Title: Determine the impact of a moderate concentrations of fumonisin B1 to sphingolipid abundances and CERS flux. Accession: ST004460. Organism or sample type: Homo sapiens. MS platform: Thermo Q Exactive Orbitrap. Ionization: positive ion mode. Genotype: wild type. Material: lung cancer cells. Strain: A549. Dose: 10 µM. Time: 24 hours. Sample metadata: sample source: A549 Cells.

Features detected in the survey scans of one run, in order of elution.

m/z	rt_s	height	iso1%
798.590	784	3.5e5	-
854.605	784	2.5e5	51
786.685	784	1.6e5	-
834.601	784	1.4e5	-
766.539	784	1.3e5	-
848.771	785	5.8e5	62
874.671	785	1.3e5	-
579.583	786	6.4e5	33
745.595	786	2.6e5	-
725.398	786	1.7e5	-
1131.297	786	1.5e5	108
1130.296	786	1.3e5	-
915.666	786	1.6e5	-
787.642	786	1.4e5	-
548.505	787	1.2e6	36
553.460	787	2.3e5	49
974.752	787	1.9e5	-
832.716	787	1.8e5	-
575.503	787	1.4e5	-
840.636	787	2.3e5	-
830.710	787	2.2e5	-
475.416	787	1.5e5	-
896.590	788	1.3e5	-
794.644	788	3.4e5	45
861.683	789	5.3e5	58
822.600	789	3.4e5	72
828.708	789	1.4e5	-
678.641	789	1.2e5	-
659.598	789	3.3e5	-
843.713	789	2.8e5	-
782.679	789	1.5e5	-
1212.038	790	3.9e5	71
595.531	790	3.5e5	41
712.589	790	3.0e5	53
494.530	790	2.7e5	38
836.723	790	1.4e5	-
633.487	790	6.4e5	43
798.685	790	3.0e5	52
780.674	790	1.9e5	-
820.664	790	1.9e5	67
628.604	791	3.0e5	57
341.306	791	2.6e5	26
660.602	791	1.6e5	-
554.552	791	1.3e5	-
832.623	791	1.2e5	-
811.669	791	9.7e5	48
662.573	791	3.7e5	-
872.652	791	2.4e5	65
646.615	791	1.5e5	-
668.596	791	1.4e5	-
804.651	791	1.3e5	-
738.735	792	1.9e5	60
808.814	792	1.6e5	-
942.697	792	1.5e5	-
880.622	792	2.0e5	87
804.590	793	4.2e5	50
788.655	793	3.7e5	-
699.651	793	2.1e5	-
880.681	793	3.0e5	69
540.536	793	1.6e5	-
897.649	793	1.5e5	-
670.636	793	1.4e5	-
871.659	793	1.4e5	-
846.600	793	1.3e5	-
824.619	794	7.5e5	58
641.588	794	2.4e5	-
854.683	794	1.1e6	-
399.251	794	1.7e5	-
836.596	794	1.4e5	-
1223.327	794	1.3e5	-
1206.302	795	2.0e5	-
622.605	795	2.0e5	-
683.598	795	1.6e5	-
620.598	795	1.5e5	-
637.572	795	3.4e5	-
869.658	795	2.0e5	36
332.321	796	1.5e6	25
1298.131	796	4.9e5	72
659.553	796	3.7e5	-
601.487	796	2.5e5	-
1488.247	796	2.0e5	123
1293.175	796	1.5e5	105
908.634	796	1.5e5	-
676.533	797	1.0e6	50
654.598	797	7.4e5	-
630.620	797	6.2e5	64
619.561	797	2.0e5	-
685.615	797	1.6e5	-
868.656	797	4.3e5	-
666.641	797	4.2e5	52
1680.372	797	4.0e5	82
866.648	797	2.8e5	-
1658.389	797	2.5e5	107
619.623	797	2.1e5	-
1656.377	797	1.9e5	-
910.637	797	1.7e5	70
1678.364	797	1.4e5	120
804.650	798	2.0e5	64
492.427	798	1.7e5	-
1281.100	798	1.6e5	70
873.619	798	1.3e5	-
859.719	798	3.4e5	-
732.592	798	2.1e5	70
334.186	798	2.1e5	-
709.614	798	1.4e5	-
850.635	799	8.5e5	66
849.684	799	6.2e5	-
784.624	799	1.9e5	-
867.652	799	1.5e5	-
621.547	799	1.5e5	-
659.502	799	1.4e5	-
1237.343	799	3.3e5	42
736.756	799	3.3e5	55
741.711	799	2.2e5	57
872.617	799	2.0e5	-
355.070	799	1.6e5	-
874.622	799	1.6e5	42
643.529	800	1.3e6	43
828.642	800	2.6e5	-
860.722	800	1.9e5	-
916.981	800	1.3e5	-
344.226	800	1.3e5	-
856.717	800	3.8e5	82
827.675	800	2.5e5	-
878.698	800	2.5e5	-
809.627	800	1.3e5	-
662.573	801	1.2e6	40
667.529	801	6.0e5	50
645.547	801	3.9e5	44
854.710	801	3.4e5	53
836.697	801	1.9e5	-
838.707	801	1.8e5	-
871.690	801	1.2e5	-
616.604	801	1.2e5	59
1443.407	801	5.6e5	100
914.664	801	3.9e5	51
1442.406	802	3.6e5	-
876.690	802	2.9e5	62
600.558	802	2.8e5	39
790.625	802	1.6e5	-
890.663	803	5.5e5	53
565.520	803	3.8e5	39
605.513	803	2.2e5	47
796.624	803	1.2e5	63
830.667	803	6.7e5	-
838.671	804	1.5e5	-
780.590	805	5.8e5	41
802.573	805	1.6e5	48
831.669	806	3.4e5	29
717.714	806	1.7e5	-
615.581	807	1.5e6	34
776.655	807	7.1e5	52
310.311	807	2.6e5	-
734.740	807	1.8e5	50
689.591	807	1.3e5	-
693.544	807	1.3e5	-
887.264	808	1.7e5	92
940.679	808	1.6e5	-
692.656	808	1.9e5	-
798.637	808	1.3e5	-
369.352	808	1.2e5	-
918.697	809	1.3e6	53
885.766	809	1.9e5	115
822.637	809	1.5e5	-
782.285	809	1.3e5	-
834.681	809	1.6e6	69
1498.414	809	1.3e6	140
800.655	809	1.2e6	47
794.688	809	1.1e6	61
634.641	809	7.4e5	40
772.275	809	5.1e5	-
632.634	809	4.8e5	54
1752.496	809	2.0e5	131
652.652	809	1.5e5	-
1506.410	809	1.4e5	-
808.659	809	1.3e5	-
852.661	809	1.3e5	-
773.276	810	4.1e5	62
886.765	810	2.0e5	-
592.539	810	1.9e5	-
1450.261	810	1.7e5	-
815.639	810	1.6e5	-
614.577	810	8.4e5	-
659.636	810	1.3e5	-
1250.130	811	1.5e6	86
652.533	811	1.3e6	38
630.598	811	1.0e6	-
595.561	811	7.0e5	-
1245.175	811	5.0e5	103
626.573	811	4.0e5	36
331.315	811	3.0e5	-
760.623	811	2.4e5	50
694.518	811	1.7e5	-
635.553	811	4.6e5	-
680.614	811	4.1e5	-
591.536	811	3.5e5	-
1505.411	811	2.2e5	-
343.315	811	2.0e5	-
1295.189	811	1.5e5	83
643.604	811	1.5e5	-
